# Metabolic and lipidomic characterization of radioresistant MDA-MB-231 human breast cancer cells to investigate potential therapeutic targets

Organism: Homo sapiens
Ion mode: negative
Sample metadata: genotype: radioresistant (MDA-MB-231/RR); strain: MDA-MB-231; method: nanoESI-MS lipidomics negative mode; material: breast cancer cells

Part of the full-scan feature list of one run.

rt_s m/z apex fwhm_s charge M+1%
51 861.6 3.1e3 3 - -
51 883.5 2.9e3 8 - -
51 625.8 2.9e3 5 - -
51 718.6 6.5e3 11 - -
51 595.1 6.3e3 11 - -
51 719.6 4.9e3 6 - -
51 784.8 4.4e3 7 - -
51 1066.8 4.3e3 10 - -
51 1066.6 4.3e3 15 - -
51 550.0 4.2e3 4 - -
51 618.0 3.8e3 14 - -
51 587.8 5.9e3 21 - -
51 556.4 4.2e3 4 - -
51 614.4 4.1e3 7 - -
51 766.6 4.0e3 4 - -
51 834.2 3.8e3 14 - -
51 776.6 3.6e3 5 1 43
51 1040.5 4.1e3 9 - -
51 598.1 4.0e3 8 - -
51 783.4 3.3e3 14 - -
51 569.2 3.0e3 9 - -
51 536.1 6.5e3 12 - -
51 607.1 6.0e3 8 - -
51 612.4 5.8e3 2 - -
51 887.6 5.2e3 5 - -
51 784.2 4.9e3 8 - -
51 1067.8 3.5e3 12 - -
51 1096.1 3.0e3 1 - -
52 758.1 4.9e3 10 - -
52 589.9 4.7e3 3 - -
52 509.3 4.0e3 2 - -
52 667.2 4.0e3 4 - -
52 775.7 3.0e3 5 - -
52 747.4 7.1e3 2 - -
52 610.7 6.7e3 8 - -
52 759.3 5.4e3 7 - -
52 537.8 4.3e3 2 - -
52 1041.5 3.9e3 18 - -
52 832.2 3.0e3 5 - -
52 1043.3 3.0e3 6 - -
52 549.5 2.9e3 2 - -
52 761.3 6.3e3 19 - -
52 613.4 4.7e3 2 - -
52 618.3 3.7e3 2 - -
52 576.4 3.7e3 1 - -
52 834.6 3.5e3 1 - -
52 833.2 3.1e3 3 - -
52 748.7 4.6e3 2 - -
52 640.0 3.8e3 9 - -
52 636.1 3.2e3 8 - -
52 623.9 3.1e3 10 - -
52 606.9 6.1e3 8 - -
52 592.3 4.8e3 2 - -
52 550.1 4.7e3 6 - -
52 606.2 4.0e3 1 - -
52 888.5 3.4e3 8 - -
52 1062.6 3.2e3 7 1 107
52 580.0 5.1e3 10 - -
52 581.4 3.3e3 5 - -
52 550.6 3.1e3 3 - -
52 838.5 3.0e3 5 - -
52 863.6 4.9e3 7 - -
52 607.7 4.4e3 3 - -
52 579.1 4.4e3 10 - -
52 633.0 4.1e3 10 - -
52 551.1 3.6e3 8 - -
52 644.0 3.5e3 6 - -
52 634.0 3.2e3 4 - -
52 539.6 3.0e3 3 - -
52 766.4 3.0e3 2 - -
53 760.7 5.6e3 2 - -
53 1066.2 5.3e3 3 - -
53 865.4 3.0e3 5 - -
53 1057.9 2.9e3 4 - -
53 831.7 4.3e3 6 - -
53 577.6 3.8e3 3 - -
53 816.4 2.9e3 6 - -
53 568.2 6.7e3 4 - -
53 886.5 6.5e3 10 - -
53 589.1 3.7e3 6 - -
53 533.7 3.1e3 4 - -
53 776.6 3.0e3 4 - -
53 535.4 6.6e3 2 - -
53 631.0 3.7e3 11 - -
53 833.9 4.0e3 17 - -
53 600.3 3.8e3 2 - -
53 552.0 3.7e3 6 - -
53 762.1 3.6e3 1 - -
53 831.3 3.4e3 8 - -
53 592.2 5.4e3 8 - -
53 784.1 4.9e3 3 - -
53 806.6 4.1e3 3 - -
53 540.1 3.9e3 13 - -
53 861.5 3.5e3 10 1 68
53 642.2 3.4e3 3 - -
53 818.3 5.8e3 8 - -
53 612.5 5.4e3 5 - -
53 534.0 4.2e3 6 - -
53 749.6 4.1e3 5 - -
53 626.2 3.9e3 4 1 59
53 667.2 3.5e3 6 - -
53 1042.0 3.4e3 4 - -
53 561.7 6.3e3 4 - -
53 567.1 4.6e3 1 - -
53 656.0 3.1e3 3 - -
53 746.5 3.0e3 4 - -
54 593.4 4.7e3 4 - -
54 835.5 4.5e3 7 - -
54 511.0 4.2e3 13 - -
54 558.5 4.1e3 1 - -
54 818.0 3.4e3 1 - -
54 577.6 4.2e3 2 - -
54 511.3 4.1e3 5 - -
54 863.8 4.1e3 1 - -
54 552.2 3.8e3 4 - -
54 656.3 2.9e3 2 - -
54 561.3 6.8e3 8 - -
54 861.5 3.6e3 5 - -
54 594.7 7.1e3 2 - -
54 819.5 4.5e3 4 - -
54 576.4 3.8e3 1 - -
54 744.6 3.1e3 6 - -
54 1027.4 2.9e3 1 - -
54 580.7 3.8e3 3 - -
54 722.5 3.4e3 5 - -
54 666.2 5.3e3 2 - -
54 538.5 4.9e3 6 - -
54 588.5 4.6e3 3 - -
54 719.6 4.2e3 4 - -
54 576.9 3.6e3 7 - -
54 766.5 3.2e3 2 - -
54 833.8 3.0e3 1 - -
54 575.5 2.9e3 1 - -
54 789.2 6.4e3 5 - -
54 539.0 5.5e3 9 - -
54 539.3 4.4e3 2 - -
54 606.2 4.1e3 8 - -
54 750.8 4.0e3 1 - -
54 776.7 3.3e3 2 - -
54 558.9 6.5e3 11 - -
54 757.9 5.0e3 3 - -
54 616.9 4.5e3 10 - -
54 792.4 3.6e3 5 - -
54 721.6 3.4e3 4 - -
54 791.3 3.2e3 10 - -
55 557.0 4.6e3 4 - -
55 1042.7 3.7e3 4 - -
55 592.4 4.6e3 1 - -
55 509.0 4.1e3 5 - -
55 750.5 3.9e3 5 - -
55 1063.7 3.9e3 8 - -
55 598.0 3.8e3 14 - -
55 1065.3 3.4e3 7 - -
55 717.5 3.3e3 1 - -
55 648.1 3.0e3 2 - -
55 1038.5 2.9e3 3 - -
55 609.8 6.0e3 3 - -
55 580.2 5.7e3 8 - -
55 863.8 3.2e3 1 - -
55 618.2 3.2e3 4 - -
55 606.0 3.1e3 3 - -
55 790.1 4.5e3 5 - -
55 614.6 3.9e3 12 - -
55 590.9 3.8e3 2 - -
55 637.0 3.0e3 9 - -
55 592.0 5.7e3 2 1 57
55 588.0 5.1e3 6 - -
55 805.3 3.8e3 2 - -
55 534.2 3.8e3 5 - -
55 615.1 3.7e3 6 - -
55 1061.8 3.2e3 2 1 106
55 808.5 5.5e3 4 - -
55 597.2 4.8e3 9 - -
55 575.8 4.5e3 8 - -
55 593.2 4.3e3 7 - -
55 596.9 4.2e3 6 - -
55 601.0 3.0e3 8 - -
55 1060.7 2.9e3 2 - -
55 789.6 5.5e3 3 - -
55 616.3 4.9e3 1 1 55
55 558.5 4.3e3 2 - -
55 775.5 3.9e3 6 - -
55 591.2 3.4e3 5 - -
55 559.2 5.8e3 2 - -
55 583.6 5.3e3 3 - -
55 819.4 4.0e3 3 - -
56 759.7 6.2e3 2 - -
56 762.3 3.8e3 5 - -
56 404.2 3.4e3 1 - -
56 636.2 3.1e3 1 - -
56 560.9 6.2e3 6 - -
56 568.0 5.9e3 3 1 40
56 835.6 5.6e3 7 - -
56 761.7 5.4e3 3 - -
56 611.6 4.9e3 8 - -
56 550.4 3.6e3 1 - -
56 589.0 3.5e3 6 - -
56 634.0 3.2e3 13 - -
56 721.5 3.0e3 5 - -
56 583.3 6.7e3 4 - -
